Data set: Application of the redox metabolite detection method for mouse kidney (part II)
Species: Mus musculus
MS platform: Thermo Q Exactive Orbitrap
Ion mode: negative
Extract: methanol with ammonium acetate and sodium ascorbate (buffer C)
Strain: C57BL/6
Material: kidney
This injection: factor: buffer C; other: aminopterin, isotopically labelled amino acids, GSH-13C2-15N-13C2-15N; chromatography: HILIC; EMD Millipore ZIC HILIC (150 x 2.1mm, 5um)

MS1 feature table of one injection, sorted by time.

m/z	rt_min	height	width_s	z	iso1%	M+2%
390.982	11.76	3.2e5	20	1	14	-
270.939	11.76	2.3e5	12	-	-	-
287.954	11.76	2.0e5	16	-	-	-
293.534	11.76	1.3e5	14	-	-	-
359.003	11.76	1.3e5	13	-	-	-
366.928	11.76	1.1e5	12	1	17	-
208.938	11.76	1.0e5	9	-	-	-
341.109	11.76	1.0e5	35	-	-	-
305.110	11.76	9.2e4	15	-	-	-
244.952	11.76	9.1e4	21	-	-	-
228.921	11.76	9.1e4	11	-	-	-
351.058	11.80	6.3e5	12	1	14	4
216.981	11.80	3.5e5	22	-	-	-
633.130	11.80	3.5e5	14	1	23	7
264.942	11.80	2.0e5	11	-	-	-
168.964	11.80	1.4e5	15	-	-	-
265.020	11.83	7.2e5	4	1	12	-
124.007	11.83	6.1e5	9	-	-	-
391.033	11.83	5.9e5	4	-	-	-
171.007	11.83	5.4e5	9	-	-	-
346.056	11.83	5.3e5	4	1	7	-
367.052	11.83	4.1e5	4	-	-	-
136.033	11.83	3.8e5	9	-	-	-
318.096	11.83	3.8e5	4	-	-	-
665.217	11.83	2.3e5	14	1	26	9
306.066	11.83	2.1e5	11	2	43	-
275.017	11.83	2.0e5	16	-	-	-
667.067	11.83	1.8e5	14	1	35	57
339.027	11.83	1.5e5	18	1	14	-
347.040	11.83	1.2e5	4	-	-	-
333.029	11.83	1.1e5	11	-	-	-
198.041	11.83	1.1e5	28	-	-	-
385.063	11.83	1.1e5	4	-	-	-
381.049	11.83	9.5e4	7	-	-	-
278.999	11.83	8.7e4	4	-	-	-
88.040	11.83	8.6e4	67	-	-	-
244.059	11.83	8.4e4	7	-	-	-
310.989	11.83	8.1e4	4	-	-	-
709.116	11.87	5.6e5	13	1	30	19
370.970	11.87	5.2e5	10	1	16	-
138.971	11.87	2.7e5	15	-	-	-
247.057	11.87	2.1e5	14	1	11	-
731.099	11.87	1.7e5	15	1	25	-
219.015	11.87	1.0e5	13	-	-	-
259.013	11.87	9.1e4	19	-	-	-
397.040	11.87	7.8e4	16	1	10	-
373.986	11.89	4.6e5	11	1	10	6
303.998	11.89	2.6e5	11	-	-	-
302.967	11.89	2.0e5	8	-	-	-
306.998	11.89	1.7e5	9	-	-	-
282.953	11.89	1.3e5	11	-	-	-
232.884	11.89	8.6e4	14	-	-	-
288.987	11.91	6.3e5	9	1	6	5
174.938	11.91	6.3e5	13	-	-	-
365.037	11.91	5.0e5	15	1	13	-
98.956	11.91	3.9e5	13	-	-	-
285.988	11.91	3.5e5	12	1	7	-
463.004	11.91	2.6e5	8	-	-	-
252.915	11.91	2.4e5	9	-	-	-
196.923	11.91	2.0e5	9	-	-	-
270.925	11.91	1.7e5	10	-	-	-
152.918	11.91	1.4e5	15	-	-	-
336.859	11.91	1.3e5	9	-	-	-
218.944	11.91	1.3e5	15	-	-	-
348.903	11.91	9.7e4	4	-	-	-
218.905	11.91	9.0e4	13	-	-	-
296.922	11.91	8.1e4	8	-	-	-
134.916	11.91	7.8e4	13	-	-	-
118.942	11.94	6.9e5	20	-	-	-
89.025	11.94	4.2e5	41	-	-	-
158.935	11.94	1.8e5	17	-	-	-
216.919	11.94	1.7e5	22	-	-	-
652.093	11.94	1.2e5	11	1	20	27
238.892	11.94	1.1e5	9	-	-	-
336.869	11.94	1.0e5	12	-	-	-
442.018	11.96	7.7e5	17	1	11	5
372.971	11.98	2.9e5	10	1	11	-
293.997	12.00	1.3e5	14	-	-	-
294.994	12.01	6.5e5	13	1	4	4
276.558	12.01	4.4e5	14	-	-	-
576.107	12.03	1.8e5	13	1	20	9
302.065	12.05	2.7e5	13	1	9	-
191.029	12.05	1.5e5	17	-	-	-
187.025	12.05	1.2e5	15	-	-	-
610.046	12.05	1.2e5	12	-	-	-
201.136	12.05	1.1e5	24	-	-	-
191.027	12.05	9.8e4	15	-	-	-
212.989	12.05	8.7e4	15	-	-	-
325.083	12.05	8.5e4	12	-	-	-
168.991	12.05	8.3e4	13	-	-	-
231.000	12.05	8.3e4	17	-	-	-
78.959	12.09	2.1e5	9	-	-	-
598.089	12.09	7.8e4	10	-	-	-
338.989	12.12	7.1e5	17	1	8	-
90.971	12.12	4.9e5	9	-	-	-
131.035	12.12	1.5e5	37	-	-	-
360.971	12.12	1.0e5	22	-	-	-
197.987	12.16	4.6e5	24	-	-	-
307.151	12.16	1.6e5	33	-	-	-
357.083	12.16	1.4e5	15	1	31	-
